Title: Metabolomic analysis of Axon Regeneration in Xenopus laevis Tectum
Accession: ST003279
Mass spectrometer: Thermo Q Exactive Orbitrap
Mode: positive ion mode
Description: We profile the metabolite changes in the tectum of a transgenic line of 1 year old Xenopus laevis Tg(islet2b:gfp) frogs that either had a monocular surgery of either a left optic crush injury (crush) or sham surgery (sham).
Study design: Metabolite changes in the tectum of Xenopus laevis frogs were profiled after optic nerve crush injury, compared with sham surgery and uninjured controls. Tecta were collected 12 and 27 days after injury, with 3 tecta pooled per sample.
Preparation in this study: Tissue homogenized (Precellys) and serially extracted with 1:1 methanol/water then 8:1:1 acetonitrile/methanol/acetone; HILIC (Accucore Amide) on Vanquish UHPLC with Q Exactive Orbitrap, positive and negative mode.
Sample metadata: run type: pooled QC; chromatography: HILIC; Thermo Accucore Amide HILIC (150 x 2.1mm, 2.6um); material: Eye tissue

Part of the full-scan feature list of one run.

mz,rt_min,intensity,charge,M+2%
330.2262,1.70,2.8e5,-,-
409.1820,1.70,2.3e5,-,-
296.2937,1.70,1.9e5,-,-
462.2403,1.70,1.7e5,-,-
108.0573,1.70,1.5e5,-,-
322.1342,1.70,1.4e5,-,-
217.0769,1.70,1.3e5,-,-
173.0779,1.70,1.2e5,-,-
342.2110,1.70,1.1e5,-,-
709.4898,1.70,8.1e4,-,-
169.0966,1.70,6.4e4,-,-
174.1120,1.70,6.0e4,-,-
516.3876,1.70,5.9e4,-,-
242.2469,1.70,5.9e4,-,-
349.3281,1.70,5.7e4,-,-
178.1068,1.70,5.2e4,-,-
174.1847,1.70,5.1e4,-,-
284.1692,1.70,4.8e4,-,-
164.0913,1.72,7.4e4,-,-
164.1429,1.72,4.2e4,-,-
162.1119,1.72,3.9e4,-,-
80.0373,1.72,3.8e4,-,-
170.1170,1.72,3.6e4,-,-
76.0761,1.74,3.1e4,-,-
296.2056,1.74,3.1e4,-,-
128.1180,1.76,1.7e5,-,-
157.1331,1.76,6.6e4,-,-
126.1023,1.76,5.6e4,-,-
134.0808,1.77,1.9e5,-,-
70.0656,1.77,5.6e4,-,-
128.1067,1.77,4.7e4,-,-
176.1275,1.77,4.5e4,-,-
152.0814,1.77,4.5e4,-,-
504.3359,1.77,4.4e4,-,-
418.2702,1.79,6.4e4,-,-
142.1416,1.79,4.4e4,-,-
604.3516,1.81,3.6e5,1,-
648.3777,1.81,3.3e5,1,-
261.1299,1.81,3.1e5,-,-
168.0650,1.81,2.1e5,-,-
284.3388,1.81,1.8e5,-,-
108.0575,1.81,1.3e5,-,-
196.1074,1.81,1.0e5,-,-
113.0709,1.81,8.8e4,-,-
121.0395,1.81,7.8e4,-,-
541.2600,1.81,7.6e4,-,-
566.3622,1.81,7.1e4,-,-
585.2861,1.81,7.1e4,-,-
200.1638,1.81,7.0e4,-,-
252.2160,1.81,6.9e4,-,-
286.2924,1.81,6.6e4,-,-
252.0187,1.81,5.8e4,-,-
160.0963,1.81,5.6e4,-,-
75.0939,1.81,5.6e4,-,-
131.0812,1.81,5.4e4,-,-
126.0911,1.81,5.2e4,-,-
550.6263,1.81,4.8e4,-,-
474.2892,1.81,4.7e4,-,-
114.0661,1.81,4.6e4,-,-
344.3258,1.81,4.3e4,-,-
653.4246,1.84,4.4e4,-,-
140.1065,1.86,3.8e4,-,-
83.0690,1.91,7.5e4,-,-
384.3093,1.91,4.5e4,-,-
297.2454,1.93,4.4e4,-,-
165.0779,1.93,3.3e4,-,-
279.2350,1.93,3.2e4,-,-
115.0501,1.93,2.8e4,-,-
240.1514,1.96,5.1e4,-,-
211.1070,1.96,5.0e4,-,-
382.3665,1.96,4.9e4,-,-
139.0498,1.98,4.4e5,-,-
105.1104,1.98,4.0e5,-,-
215.1247,1.98,3.5e5,-,-
217.1040,1.98,3.3e5,-,-
565.3604,1.98,3.3e5,-,-
148.0963,1.98,3.0e5,-,-
261.1299,1.98,2.9e5,-,-
273.1663,1.98,2.7e5,-,-
296.2421,1.98,2.6e5,-,-
282.3146,1.98,2.5e5,-,-
206.1016,1.98,2.5e5,-,-
305.1559,1.98,2.4e5,-,-
692.4039,1.98,2.3e5,1,-
263.0880,1.98,2.2e5,-,-
312.2885,1.98,2.2e5,-,-
158.1535,1.98,2.1e5,-,-
353.1441,1.98,2.1e5,-,-
256.2625,1.98,2.0e5,-,-
180.0874,1.98,1.9e5,-,-
190.1068,1.98,1.5e5,-,-
270.2782,1.98,1.5e5,-,-
108.0575,1.98,1.4e5,-,-
536.6109,1.98,1.4e5,1,-
736.4300,1.98,1.4e5,-,-
296.2937,1.98,1.4e5,-,-
144.1379,1.98,1.4e5,-,-
172.1690,1.98,1.2e5,-,-
365.1559,1.98,1.2e5,-,-
186.1847,1.98,1.1e5,-,-
